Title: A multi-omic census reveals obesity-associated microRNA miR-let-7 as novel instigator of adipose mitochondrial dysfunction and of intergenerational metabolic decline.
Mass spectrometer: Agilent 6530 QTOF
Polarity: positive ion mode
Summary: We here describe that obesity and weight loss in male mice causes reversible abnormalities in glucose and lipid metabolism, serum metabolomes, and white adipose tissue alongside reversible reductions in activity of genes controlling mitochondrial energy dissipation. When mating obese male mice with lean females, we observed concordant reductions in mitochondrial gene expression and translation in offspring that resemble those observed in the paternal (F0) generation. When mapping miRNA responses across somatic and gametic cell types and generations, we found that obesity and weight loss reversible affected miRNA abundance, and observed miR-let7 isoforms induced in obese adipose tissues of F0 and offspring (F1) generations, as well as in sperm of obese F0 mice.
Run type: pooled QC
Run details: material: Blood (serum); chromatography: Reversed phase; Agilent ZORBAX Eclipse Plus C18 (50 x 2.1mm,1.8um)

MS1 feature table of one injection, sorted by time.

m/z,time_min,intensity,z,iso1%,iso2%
333.202,6.68,1.1e3,-,-,-
281.243,6.68,7.7e2,-,-,-
100.183,6.68,7.6e2,-,-,-
468.418,6.68,1.4e3,1,40,-
351.215,6.68,1.0e3,-,-,-
147.984,6.68,9.1e2,-,-,-
458.282,6.68,6.8e2,-,-,-
542.323,6.69,1.9e3,-,-,-
521.337,6.69,1.7e3,-,-,-
147.078,6.69,7.9e2,-,-,-
121.140,6.69,2.2e3,-,-,-
381.265,6.69,1.3e3,-,-,-
127.075,6.69,6.9e2,-,-,-
568.340,6.70,3.7e3,1,33,-
353.211,6.70,3.5e3,1,23,-
590.323,6.70,1.6e3,1,32,-
100.186,6.70,7.8e2,-,-,-
191.180,6.70,4.1e3,-,-,-
297.243,6.70,1.8e3,-,-,-
333.279,6.70,1.6e3,-,-,-
135.116,6.70,1.0e3,-,-,-
486.427,6.70,7.0e2,-,-,-
253.216,6.71,9.4e2,-,-,-
487.184,6.71,7.7e2,-,-,-
121.171,6.72,1.1e3,-,-,-
118.086,6.72,9.2e2,-,-,-
543.227,6.72,7.4e2,-,-,-
342.374,6.72,8.7e2,-,-,-
455.314,6.72,6.8e2,-,-,-
381.260,6.73,2.7e3,-,-,-
524.367,6.73,6.8e2,-,-,-
337.106,6.73,2.8e3,-,-,-
376.306,6.73,2.2e3,-,-,-
395.253,6.73,1.4e3,-,-,-
340.357,6.73,1.3e3,-,-,-
103.131,6.73,7.6e2,-,-,-
586.419,6.73,7.2e2,-,-,-
457.272,6.74,2.2e3,-,-,-
321.238,6.74,8.1e2,-,-,-
397.235,6.74,7.9e2,-,-,-
1034.751,6.74,1.4e3,1,81,-
147.076,6.74,9.9e2,-,-,-
566.318,6.75,4.1e3,1,39,-
108.081,6.75,7.2e2,-,-,-
285.208,6.75,1.5e3,-,-,-
399.357,6.75,1.5e3,-,-,-
293.170,6.75,1.2e3,-,-,-
443.301,6.75,8.9e2,-,-,-
331.197,6.75,8.8e2,-,-,-
195.127,6.75,7.8e2,-,-,-
302.234,6.76,4.0e3,1,26,-
566.323,6.76,3.4e3,1,48,-
421.324,6.76,3.6e3,-,-,-
323.165,6.76,2.2e3,-,-,-
342.371,6.76,9.7e2,-,-,-
746.444,6.76,9.5e2,1,40,-
486.189,6.76,9.2e2,-,-,-
864.508,6.76,8.7e2,-,-,-
281.246,6.77,1.0e3,-,-,-
319.222,6.77,1.0e3,-,-,-
351.216,6.77,7.4e2,-,-,-
610.310,6.78,1.4e3,1,58,-
140.069,6.78,9.4e2,-,-,-
358.261,6.78,8.6e2,-,-,-
182.191,6.78,7.1e2,-,-,-
558.302,6.78,1.5e3,-,-,-
363.216,6.79,2.7e3,-,-,-
351.210,6.79,8.8e2,-,-,-
411.258,6.79,7.4e2,-,-,-
293.176,6.79,1.4e3,-,-,-
217.108,6.79,9.4e2,-,-,-
100.187,6.79,7.1e2,-,-,-
382.440,6.80,2.1e3,-,-,-
275.165,6.81,1.7e3,-,-,-
147.983,6.81,1.1e3,-,-,-
455.308,6.81,8.7e2,-,-,-
341.388,6.81,7.6e2,-,-,-
457.276,6.81,2.2e3,-,-,-
145.080,6.81,1.7e3,-,-,-
209.155,6.82,2.5e3,-,-,-
352.339,6.82,1.6e3,1,33,-
118.086,6.82,8.3e2,-,-,-
447.347,6.82,7.0e2,-,-,-
261.132,6.84,8.6e2,-,-,-
178.122,6.85,8.9e2,-,-,-
274.181,6.85,7.5e2,-,-,-
243.135,6.86,6.8e2,-,-,-
458.277,6.86,1.0e3,-,-,-
899.443,6.86,1.0e3,1,52,-
395.255,6.86,8.3e2,-,-,-
353.343,6.88,7.0e2,-,-,-
443.302,6.88,1.1e3,-,-,-
103.131,6.88,7.6e2,-,-,-
60.045,6.89,2.5e3,-,-,-
923.013,6.89,2.0e3,1,27,-
804.478,6.89,1.0e3,-,-,-
287.160,6.89,1.2e3,-,-,-
434.338,6.89,1.1e3,-,-,-
922.544,6.89,9.7e2,-,-,-
116.107,6.89,7.6e2,-,-,-
354.287,6.90,2.2e3,-,-,-
391.278,6.90,9.4e2,-,-,-
147.075,6.90,8.7e2,-,-,-
158.152,6.90,7.6e2,-,-,-
243.132,6.90,7.5e2,-,-,-
997.685,6.90,7.0e2,-,-,-
100.156,6.91,1.5e3,-,-,-
100.184,6.91,9.3e2,-,-,-
481.234,6.91,7.1e2,-,-,-
487.173,6.91,6.9e2,-,-,-
315.195,6.91,1.3e3,-,-,-
371.253,6.91,9.6e2,-,-,-
335.213,6.91,8.2e2,-,-,-
327.080,6.92,3.2e3,-,-,-
145.114,6.92,8.9e2,-,-,-
406.203,6.92,1.4e3,-,-,-
238.182,6.92,9.3e2,-,-,-
173.078,6.94,7.5e2,-,-,-
122.054,6.94,3.7e3,-,-,-
860.616,6.94,1.1e3,-,-,-
422.332,6.94,9.0e2,-,-,-
319.224,6.95,1.4e3,-,-,-
458.281,6.95,8.9e2,-,-,-
476.286,6.95,6.9e2,-,-,-
454.293,6.96,1.3e3,-,-,-
147.079,6.96,9.2e2,-,-,-
297.242,6.96,9.1e2,-,-,-
274.275,6.96,6.8e2,-,-,-
518.322,6.96,3.0e3,1,30,-
455.305,6.96,1.0e3,-,-,-
391.283,6.96,7.3e2,-,-,-
105.112,6.97,1.0e3,-,-,-
314.268,6.97,6.9e2,-,-,-
452.519,6.98,2.5e3,1,43,-
417.295,6.98,1.1e3,-,-,-
261.129,6.98,1.1e3,-,-,-
145.117,6.98,8.7e2,-,-,-
105.110,6.98,8.2e2,-,-,-
493.146,6.99,2.8e3,1,32,-
178.122,6.99,9.5e2,-,-,-
325.225,6.99,3.1e3,-,-,-
416.293,6.99,8.8e2,-,-,-
366.243,7.00,1.9e3,-,-,-
158.963,7.00,9.4e2,-,-,-
416.304,7.00,6.8e2,-,-,-
59.061,7.00,1.6e3,-,-,-
122.094,7.00,1.2e3,-,-,-
229.272,7.01,6.9e2,-,-,-
546.357,7.02,1.2e3,-,-,-
414.429,7.02,1.2e3,-,-,-
337.226,7.02,8.3e2,-,-,-
221.155,7.02,1.6e3,-,-,-
238.180,7.02,1.2e3,-,-,-
862.530,7.04,1.4e3,-,-,-
391.280,7.04,1.1e3,-,-,-
501.164,7.04,1.1e3,-,-,-
145.076,7.04,1.5e3,-,-,-
867.485,7.04,7.1e2,1,58,-
121.170,7.05,9.7e2,-,-,-
923.012,7.05,1.5e3,-,-,-
143.959,7.05,8.1e2,-,-,-
980.595,7.05,7.8e2,-,-,-
434.335,7.06,1.5e3,-,-,-
406.204,7.06,1.5e3,-,-,-
923.020,7.06,1.3e3,-,-,-
186.981,7.06,8.1e2,-,-,-
457.274,7.07,3.0e3,-,-,-
226.952,7.07,1.4e3,-,-,-
261.134,7.07,9.7e2,-,-,-
100.182,7.07,8.2e2,-,-,-
128.149,7.07,7.6e2,-,-,-
90.508,7.07,1.1e3,-,-,-
422.323,7.08,1.2e3,-,-,-
217.103,7.08,1.1e3,-,-,-
124.086,7.08,1.0e3,-,-,-
227.124,7.08,1.8e3,-,-,-
291.254,7.08,1.6e3,-,-,-
401.284,7.08,9.1e2,-,-,-
314.244,7.08,8.5e2,-,-,-
901.423,7.08,7.9e2,-,-,-
313.235,7.09,3.8e3,-,-,-
308.280,7.09,3.0e3,-,-,-
352.313,7.09,2.9e3,-,-,-
145.986,7.09,1.9e3,-,-,-
114.065,7.09,1.5e3,-,-,-
485.189,7.09,1.3e3,-,-,-
357.262,7.10,3.1e3,1,20,-
422.327,7.10,1.2e3,-,-,-
899.436,7.10,8.0e2,-,-,-
269.207,7.10,7.4e2,-,-,-
276.168,7.10,7.3e2,-,-,-
342.372,7.10,1.3e3,-,-,-
329.207,7.10,8.7e2,-,-,-
722.497,7.10,7.6e2,-,-,-
894.483,7.11,8.3e2,-,-,-
447.350,7.11,1.1e3,-,-,-
145.077,7.12,1.4e3,-,-,-
458.277,7.12,1.1e3,-,-,-
195.127,7.12,6.9e2,-,-,-
899.447,7.13,9.8e2,-,-,-
